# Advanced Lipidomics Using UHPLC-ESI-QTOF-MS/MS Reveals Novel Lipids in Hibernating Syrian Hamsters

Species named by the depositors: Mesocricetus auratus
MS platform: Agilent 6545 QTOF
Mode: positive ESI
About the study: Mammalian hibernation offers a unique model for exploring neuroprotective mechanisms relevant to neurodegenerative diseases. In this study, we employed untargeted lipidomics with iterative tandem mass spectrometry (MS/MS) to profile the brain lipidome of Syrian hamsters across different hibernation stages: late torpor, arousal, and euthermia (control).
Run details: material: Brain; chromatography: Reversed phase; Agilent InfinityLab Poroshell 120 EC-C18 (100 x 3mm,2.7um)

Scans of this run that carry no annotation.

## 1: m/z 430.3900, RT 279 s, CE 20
- 311.295 | 100
- 430.389 | 43
- 59.060 | 35
- 248.899 | 9
- 213.045 | 7
- 184.072 | 7
- 118.089 | 6
- 288.851 | 6
- 269.017 | 5
- 101.058 | 4
- 241.076 | 4

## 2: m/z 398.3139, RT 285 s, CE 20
- 59.061 | 100
- 340.260 | 43
- 149.022 | 23
- 173.100 | 21
- 227.173 | 20
- 322.246 | 17
- 296.295 | 9
- 296.125 | 9
- 352.352 | 9
- 381.314 | 8
- 357.894 | 7
- 138.094 | 6
- 340.288 | 6
- 169.126 | 5

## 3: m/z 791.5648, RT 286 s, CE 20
- 184.073 | 100
- 791.560 | 23
- 757.553 | 10
- 774.560 | 10
- 185.073 | 7
- 59.062 | 7
- 637.424 | 7
- 477.295 | 7
- 186.077 | 6
- 715.508 | 6
- 479.332 | 5
- 124.997 | 4
- 563.075 | 4
- 703.478 | 4
- 414.210 | 4
- 733.658 | 4
- 622.039 | 4
- 59.070 | 3

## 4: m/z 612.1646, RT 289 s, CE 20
- 281.050 | 100
- 355.068 | 88
- 223.063 | 72
- 297.081 | 62
- 282.051 | 23
- 59.061 | 17
- 133.084 | 9
- 298.087 | 6
- 510.115 | 5
- 595.479 | 3

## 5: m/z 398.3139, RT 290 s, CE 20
- 59.061 | 100
- 340.258 | 76
- 149.023 | 48
- 322.249 | 22
- 190.940 | 11
- 136.078 | 9
- 227.178 | 8
- 209.166 | 8

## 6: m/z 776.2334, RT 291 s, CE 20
- 184.073 | 100
- 758.568 | 71
- 371.101 | 40
- 355.069 | 20
- 281.051 | 15
- 445.118 | 15
- 757.559 | 9
- 341.015 | 9
- 429.086 | 9
- 504.106 | 5
- 503.106 | 4
- 223.064 | 4
- 519.138 | 4
- 297.086 | 3
- 372.100 | 3
- 59.062 | 3
- 198.149 | 3
- 415.038 | 3

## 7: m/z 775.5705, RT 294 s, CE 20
- 184.073 | 100
- 758.569 | 56
- 757.561 | 11
- 775.559 | 7
- 429.086 | 5
- 59.062 | 4

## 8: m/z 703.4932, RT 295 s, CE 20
- 591.498 | 100
- 59.059 | 28
- 403.213 | 12
- 354.267 | 9
- 592.494 | 5
- 644.465 | 4
- 71.085 | 4
- 341.077 | 4
- 89.059 | 4
- 279.174 | 4
- 133.088 | 4
- 465.251 | 4
- 526.418 | 4
- 601.838 | 4
- 223.059 | 4
- 453.360 | 3
- 251.240 | 3

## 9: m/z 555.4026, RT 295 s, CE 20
- 270.160 | 100
- 59.061 | 74
- 205.123 | 36
- 354.221 | 36
- 325.173 | 20
- 354.247 | 18
- 281.181 | 16
- 326.220 | 14
- 133.088 | 13
- 391.984 | 12
- 271.164 | 12
- 410.312 | 12
- 439.313 | 11
- 340.263 | 11
- 520.392 | 10
- 405.268 | 7
- 438.314 | 6
- 308.174 | 5
- 269.148 | 4

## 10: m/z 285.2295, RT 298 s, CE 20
- 59.061 | 100
- 64.979 | 18
- 240.229 | 15

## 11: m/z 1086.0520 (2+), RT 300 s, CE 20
- 316.101 | 100
- 292.103 | 98
- 334.110 | 44
- 657.228 | 34
- 548.540 | 31
- 711.597 | 28
- 366.135 | 26
- 274.091 | 26
- 454.154 | 22
- 204.085 | 17
- 314.086 | 16
- 1017.916 | 14
- 275.086 | 13
- 734.824 | 13
- 699.254 | 13
- 127.038 | 12
- 455.162 | 12
- 1568.894 | 11
- 794.931 | 9
- 625.206 | 9
- 1076.721 | 9
- 1075.728 | 9
- 274.138 | 8
- 777.792 | 7
- 549.548 | 7
- 605.177 | 6
- 728.617 | 6
- 1013.903 | 6
- 1366.820 | 5
- 1163.731 | 5
- 1077.462 | 5
- 873.656 | 4
- 727.317 | 4
- 1007.571 | 4
- 658.244 | 3
- 1134.375 | 3

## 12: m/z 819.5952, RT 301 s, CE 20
- 184.072 | 100
- 819.591 | 52
- 59.062 | 38
- 73.061 | 10
- 733.438 | 9
- 367.320 | 8
- 801.580 | 8
- 185.073 | 6
- 265.176 | 6
- 772.402 | 6
- 617.373 | 5
- 189.162 | 5
- 410.265 | 4
- 351.114 | 4
- 60.065 | 3
- 674.439 | 3
- 785.595 | 3

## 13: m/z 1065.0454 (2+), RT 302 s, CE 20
- 292.103 | 100
- 274.093 | 52
- 657.235 | 38
- 548.536 | 16
- 204.086 | 12
- 658.234 | 8
- 214.068 | 6
- 256.082 | 6
- 873.654 | 6
- 60.036 | 6
- 710.588 | 5
- 366.142 | 5
- 872.634 | 5
- 275.094 | 4
- 1076.732 | 4
- 1163.733 | 4
- 549.549 | 4
- 566.547 | 4
- 1075.725 | 4
- 890.661 | 4
- 1528.864 | 4
- 264.266 | 3
- 819.292 | 3
- 182.044 | 3
- 454.221 | 3

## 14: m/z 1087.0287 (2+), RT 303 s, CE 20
- 605.180 | 100
- 1087.021 | 47
- 1569.870 | 28
- 314.086 | 26
- 941.479 | 25
- 606.182 | 19
- 1568.868 | 17
- 941.979 | 14
- 274.092 | 12
- 942.484 | 10
- 1277.769 | 8
- 932.959 | 7
- 204.084 | 7
- 549.549 | 7
- 1570.866 | 6
- 1078.022 | 6
- 607.186 | 6
- 86.098 | 5
- 657.235 | 5
- 265.273 | 4
- 679.223 | 4
- 795.921 | 4
- 658.234 | 4
- 1056.370 | 4
- 948.653 | 3
- 550.550 | 3

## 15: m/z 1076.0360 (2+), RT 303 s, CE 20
- 657.234 | 100
- 274.092 | 99
- 1494.825 | 50
- 264.266 | 44
- 275.094 | 36
- 921.479 | 35
- 292.101 | 34
- 921.983 | 32
- 366.136 | 31
- 204.086 | 27
- 454.154 | 23
- 605.178 | 21
- 1585.496 | 21
- 548.539 | 21
- 476.134 | 19
- 658.236 | 16
- 60.046 | 15
- 1053.909 | 14
- 1495.823 | 13
- 1496.822 | 13
- 549.549 | 13
- 1067.531 | 12
- 1697.893 | 12
- 806.073 | 11
- 566.547 | 11
- 820.358 | 10
- 1067.029 | 9
- 913.634 | 9
- 775.932 | 9
- 294.109 | 9
- 1406.794 | 8
- 679.214 | 8
- 1529.885 | 7
- 1294.399 | 7
- 912.631 | 7
- 265.272 | 7

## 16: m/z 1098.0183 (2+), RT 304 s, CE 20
- 1098.009 | 100
- 605.180 | 44
- 627.162 | 32
- 952.969 | 31
- 952.469 | 22
- 884.954 | 17
- 336.069 | 13
- 1569.852 | 12
- 953.461 | 11
- 628.164 | 11
- 657.226 | 10
- 1570.863 | 9
- 1001.423 | 9
- 104.107 | 9
- 328.050 | 8
- 1592.864 | 7
- 1591.861 | 7
- 1089.509 | 7
- 1251.913 | 7
- 994.194 | 7
- 1015.841 | 6
- 532.168 | 6
- 807.416 | 5
- 337.026 | 4
- 1573.827 | 4
- 1590.845 | 4
- 1568.853 | 4
- 1279.795 | 3
- 906.321 | 3
- 833.633 | 3
- 1603.574 | 1

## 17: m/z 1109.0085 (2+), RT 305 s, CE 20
- 1109.006 | 100
- 818.209 | 25
- 1063.019 | 21
- 370.083 | 19
- 834.247 | 19
- 963.465 | 19
- 605.177 | 19
- 942.977 | 18
- 1115.433 | 17
- 314.080 | 16
- 1098.883 | 15
- 627.163 | 15
- 896.929 | 14
- 1100.006 | 14
- 963.971 | 12
- 1105.067 | 12
- 152.937 | 11
- 824.777 | 11
- 990.475 | 11
- 1590.822 | 10
- 532.842 | 10
- 549.550 | 8
- 649.141 | 8

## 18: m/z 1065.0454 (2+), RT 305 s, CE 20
- 274.094 | 100
- 657.235 | 97
- 292.103 | 83
- 548.540 | 70
- 204.083 | 31
- 186.076 | 28
- 583.192 | 24
- 275.096 | 22
- 961.642 | 21
- 1455.594 | 17
- 366.136 | 16
- 86.096 | 15
- 293.103 | 14
- 805.294 | 13
- 1454.838 | 13
- 1163.757 | 12
- 310.113 | 12
- 59.062 | 12
- 1137.378 | 12
- 549.532 | 11
- 890.298 | 10
- 935.091 | 10
- 550.553 | 10
- 914.660 | 10
- 1658.921 | 9
- 1528.865 | 9
- 454.150 | 9
- 688.376 | 9
- 757.080 | 8
- 872.639 | 8
- 665.388 | 7
- 890.650 | 6
- 1137.579 | 6
- 1056.050 | 6
- 1455.821 | 6
- 1436.337 | 5

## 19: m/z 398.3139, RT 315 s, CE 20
- 340.261 | 100
- 59.061 | 72
- 322.247 | 52
- 195.117 | 19
- 128.067 | 17
- 73.031 | 9
- 363.328 | 8
- 353.319 | 8
- 267.053 | 8
- 107.084 | 6
- 64.976 | 5

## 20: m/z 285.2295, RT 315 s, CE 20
- 59.061 | 100
- 76.998 | 82
- 151.077 | 18
- 148.949 | 7

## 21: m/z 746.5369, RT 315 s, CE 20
- 746.533 | 100
- 59.059 | 46
- 184.076 | 38
- 309.228 | 22
- 116.035 | 17
- 85.099 | 16
- 177.108 | 15
- 274.092 | 15
- 729.522 | 15
- 494.873 | 15
- 716.902 | 14
- 503.306 | 13
- 344.224 | 12
- 282.283 | 9
- 375.021 | 6
- 137.132 | 5
- 693.484 | 5
- 731.246 | 4
- 342.305 | 3

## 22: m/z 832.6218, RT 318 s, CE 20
- 774.561 | 100
- 775.566 | 16
- 184.076 | 12
- 96.925 | 10
- 439.337 | 8
- 815.547 | 5
- 580.884 | 5
- 491.333 | 3

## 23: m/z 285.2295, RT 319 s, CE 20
- 59.060 | 100
- 165.091 | 26
- 177.014 | 22
- 76.996 | 22
- 69.067 | 21
- 105.027 | 7

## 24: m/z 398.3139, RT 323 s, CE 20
- 59.061 | 100
- 340.257 | 42
- 149.025 | 31
- 322.246 | 18
- 146.924 | 13
- 190.944 | 13
- 242.194 | 10
- 148.953 | 8
- 268.099 | 8
- 323.251 | 7
- 381.369 | 5
- 261.262 | 5
- 227.173 | 5

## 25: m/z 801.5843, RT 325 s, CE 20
- 184.072 | 100
- 801.582 | 95
- 87.099 | 46
- 784.595 | 27
- 185.073 | 20
- 104.107 | 19
- 723.433 | 18
- 261.072 | 13
- 597.916 | 10
- 784.619 | 8
- 397.323 | 8
- 353.301 | 7
- 660.439 | 6
- 741.486 | 5
- 645.544 | 5
- 222.084 | 5

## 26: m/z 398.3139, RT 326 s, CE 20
- 59.061 | 100
- 340.259 | 43
- 95.089 | 16
- 149.022 | 16
- 322.248 | 16
- 106.964 | 15
- 164.917 | 15
- 227.168 | 12
- 148.958 | 8
- 64.979 | 8
- 381.383 | 8
- 230.962 | 6

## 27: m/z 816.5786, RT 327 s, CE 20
- 816.571 | 100
- 184.072 | 43
- 195.175 | 23
- 719.417 | 21
- 799.327 | 20
- 59.059 | 15
- 547.480 | 15
- 631.549 | 14
- 542.839 | 13
- 798.584 | 9
- 672.454 | 9
- 617.519 | 8
- 504.105 | 6
- 564.893 | 5
- 712.013 | 4
- 759.531 | 3

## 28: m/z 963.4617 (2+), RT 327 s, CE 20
- 963.453 | 100
- 954.455 | 12
- 954.949 | 11
- 849.657 | 8
- 471.322 | 7
- 1537.825 | 6
- 849.874 | 6
- 184.071 | 6
- 200.131 | 5
- 714.233 | 4
- 358.065 | 4
- 647.195 | 4
- 1277.732 | 3
- 750.962 | 2
- 838.546 | 2
- 1348.594 | 2
- 891.138 | 2
- 749.375 | 2
- 687.782 | 2
- 755.847 | 2
- 292.074 | 2
- 945.444 | 1
- 1277.794 | 1

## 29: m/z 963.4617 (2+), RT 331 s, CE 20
- 963.456 | 100
- 954.453 | 15
- 314.081 | 9
- 954.945 | 9
- 1590.836 | 7
- 1164.988 | 5
- 754.443 | 4
- 319.059 | 4
- 336.069 | 4
- 724.183 | 3
- 955.465 | 3
- 356.093 | 2
- 863.218 | 2
- 914.336 | 2
- 1570.863 | 2
- 338.073 | 2
- 910.187 | 1
- 1550.841 | 1
- 1057.237 | 1
- 965.354 | 1

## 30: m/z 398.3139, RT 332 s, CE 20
- 340.262 | 100
- 59.061 | 67
- 322.248 | 52
- 149.025 | 16
- 85.099 | 12
- 352.359 | 10
- 267.053 | 7
- 123.993 | 5
- 175.151 | 5
- 343.799 | 3

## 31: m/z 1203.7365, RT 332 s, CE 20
- 1203.733 | 100
- 954.209 | 16
- 1187.641 | 10
- 861.809 | 8
- 1020.397 | 6
- 913.644 | 5
- 476.134 | 5
- 1001.464 | 4
- 1143.389 | 4
- 1154.359 | 4
- 1121.397 | 4
- 935.530 | 2
- 1143.823 | 2
- 1144.858 | 2
- 912.621 | 2

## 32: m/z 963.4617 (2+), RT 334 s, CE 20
- 963.458 | 100
- 954.445 | 16
- 955.452 | 13
- 336.063 | 12
- 945.445 | 8
- 954.952 | 7
- 655.772 | 7
- 693.951 | 6
- 946.013 | 6
- 560.909 | 5
- 830.674 | 5
- 796.538 | 5
- 860.462 | 5
- 408.079 | 4
- 794.979 | 4
- 188.026 | 4
- 775.896 | 3
- 965.041 | 3
- 1590.807 | 2
- 706.100 | 2
- 701.198 | 1
- 888.493 | 1

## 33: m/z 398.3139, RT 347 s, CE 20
- 59.061 | 100
- 149.023 | 24
- 185.015 | 14
- 340.260 | 12
- 76.997 | 12
- 193.122 | 10
- 322.243 | 8
- 322.258 | 8
- 47.039 | 7
- 234.922 | 6
- 381.374 | 4
- 60.038 | 3
- 202.958 | 3

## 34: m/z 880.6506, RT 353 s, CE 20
- 880.648 | 100
- 484.323 | 10
- 539.960 | 8
- 322.271 | 7
- 642.834 | 6
- 765.531 | 4
- 725.884 | 4
- 764.515 | 4
- 754.430 | 4
- 822.620 | 3
- 764.441 | 3
- 749.744 | 2
- 812.499 | 1
- 688.967 | 1
- 236.916 | 1

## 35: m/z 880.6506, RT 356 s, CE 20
- 880.646 | 100
- 750.514 | 19
- 484.327 | 18
- 576.060 | 17
- 686.162 | 13
- 293.197 | 13
- 509.285 | 13
- 690.875 | 12
- 618.280 | 11
- 462.719 | 9
- 801.333 | 8
- 822.623 | 6
- 647.159 | 5
- 399.133 | 4
- 126.053 | 4
- 694.482 | 3
- 727.449 | 3
- 286.993 | 2

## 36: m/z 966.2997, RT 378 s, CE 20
- 59.060 | 100
- 316.099 | 7
- 751.896 | 4
- 866.868 | 4
- 349.234 | 4
- 803.678 | 4

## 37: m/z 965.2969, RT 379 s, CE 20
- 59.060 | 100
- 298.088 | 11
- 334.113 | 5
- 873.307 | 4
- 276.942 | 4

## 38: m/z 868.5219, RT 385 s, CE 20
- 868.515 | 100
- 537.909 | 14
- 792.270 | 10
- 529.439 | 8
- 736.883 | 6
- 726.792 | 5
- 629.550 | 5
- 524.365 | 5
- 683.605 | 5
- 798.001 | 5
- 331.117 | 3
- 835.601 | 3

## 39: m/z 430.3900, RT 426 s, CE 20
- 311.296 | 100
- 430.387 | 61
- 90.053 | 53
- 128.954 | 30
- 177.054 | 14
- 312.302 | 13
- 222.977 | 10
- 268.265 | 10
- 164.930 | 8
- 244.869 | 7
- 363.217 | 6

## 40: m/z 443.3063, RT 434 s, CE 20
- 59.061 | 100
- 60.062 | 6
- 227.126 | 4
